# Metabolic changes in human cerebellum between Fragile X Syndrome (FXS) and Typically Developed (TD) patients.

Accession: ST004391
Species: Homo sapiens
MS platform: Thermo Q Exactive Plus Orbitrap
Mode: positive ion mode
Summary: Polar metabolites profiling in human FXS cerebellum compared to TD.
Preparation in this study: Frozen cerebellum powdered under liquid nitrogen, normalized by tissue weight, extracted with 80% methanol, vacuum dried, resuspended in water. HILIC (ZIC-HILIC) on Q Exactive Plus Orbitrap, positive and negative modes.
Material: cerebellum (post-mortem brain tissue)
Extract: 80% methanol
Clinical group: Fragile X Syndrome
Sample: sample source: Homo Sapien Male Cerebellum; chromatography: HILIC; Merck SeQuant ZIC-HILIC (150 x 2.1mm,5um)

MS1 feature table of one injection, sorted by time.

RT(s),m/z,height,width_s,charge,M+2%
531,133.097,4.8e4,17,-,-
531,129.139,3.0e4,36,-,-
531,796.540,2.9e4,16,-,-
531,132.089,2.7e4,15,-,-
531,114.105,2.5e4,23,-,-
532,113.071,1.5e5,15,-,-
532,381.103,1.4e5,10,-,-
532,201.017,1.2e5,19,-,-
532,116.071,8.4e4,16,-,-
532,379.028,8.3e4,10,-,-
532,401.010,7.8e4,10,-,-
532,305.980,6.0e4,12,-,-
532,98.985,5.2e4,17,-,-
532,177.100,4.5e4,7,-,-
532,124.087,4.2e4,16,-,-
532,283.998,4.1e4,12,3,-
532,381.023,3.8e4,7,-,-
532,157.097,3.8e4,31,-,-
532,429.238,3.4e4,7,-,-
532,221.074,3.2e4,75,-,-
532,193.122,2.6e4,50,-,-
534,235.993,1.0e5,15,-,-
534,185.071,8.1e4,12,-,-
534,403.085,6.8e4,10,-,-
534,164.092,3.4e4,19,-,-
534,395.067,3.2e4,6,-,-
534,124.112,2.8e4,120,-,-
534,126.092,2.5e4,44,-,-
535,337.017,1.4e5,9,-,-
535,125.000,7.0e4,13,-,-
535,424.195,5.6e4,7,-,-
535,339.013,4.4e4,9,-,-
535,114.055,4.0e4,23,-,-
535,151.087,3.1e4,12,-,-
535,170.129,2.9e4,64,-,-
537,365.012,1.0e5,9,-,-
537,229.012,8.2e4,12,-,-
537,221.113,6.3e4,13,-,-
537,358.999,6.0e4,10,-,-
537,386.994,5.2e4,7,-,-
537,206.139,4.5e4,212,-,-
537,185.012,4.5e4,7,-,-
537,194.103,3.7e4,13,-,-
537,182.165,3.5e4,192,-,-
537,367.008,3.2e4,6,-,-
537,74.024,3.1e4,7,-,-
538,88.040,1.6e5,16,-,-
538,188.997,1.4e5,13,-,-
538,162.076,1.4e5,13,-,-
538,230.023,9.2e4,15,-,-
538,231.989,7.2e4,12,-,-
538,157.074,6.0e4,12,-,-
538,274.013,5.9e4,13,-,-
538,116.035,5.6e4,13,-,-
538,373.030,5.0e4,7,-,-
538,182.022,4.9e4,15,-,-
538,144.066,4.5e4,16,-,-
538,230.010,3.6e4,6,-,-
538,395.012,3.0e4,7,-,-
538,168.123,2.2e4,7,-,-
540,242.127,8.6e4,10,-,-
540,204.087,6.1e4,10,-,-
540,227.010,5.0e4,10,-,-
540,93.045,3.6e4,12,-,-
540,234.984,3.2e4,9,-,-
540,610.184,3.2e4,143,-,-
540,138.055,2.5e4,15,-,-
540,137.025,2.4e4,31,-,-
540,258.206,2.3e4,26,-,-
540,184.018,1.9e4,6,-,-
541,178.009,1.0e5,12,-,-
541,224.103,8.5e4,13,-,-
541,323.002,7.6e4,10,-,-
541,279.085,7.4e4,13,-,-
541,285.119,6.2e4,15,-,-
541,344.984,5.0e4,7,-,-
541,140.082,4.6e4,159,-,-
541,430.086,3.9e4,6,-,-
541,228.037,3.4e4,10,-,-
541,324.997,3.0e4,6,-,-
541,193.983,2.9e4,7,-,-
543,252.973,1.4e5,12,-,-
543,254.968,6.8e4,10,-,-
543,201.087,6.0e4,13,-,-
543,134.081,4.6e4,12,-,-
543,140.996,3.6e4,40,-,-
543,297.049,3.3e4,12,-,-
543,229.031,2.7e4,9,-,-
543,360.150,2.2e4,12,-,-
543,190.050,2.1e4,28,-,-
544,248.160,9.1e4,13,-,-
544,251.939,4.1e4,12,-,-
544,271.104,3.9e4,12,-,-
544,285.093,3.7e4,10,-,-
544,210.197,3.3e4,129,-,-
544,157.984,1.9e4,10,-,-
546,88.079,3.7e4,20,-,-
546,157.170,3.0e4,38,-,-
546,229.236,2.5e4,12,-,-
546,241.080,2.5e4,7,-,-
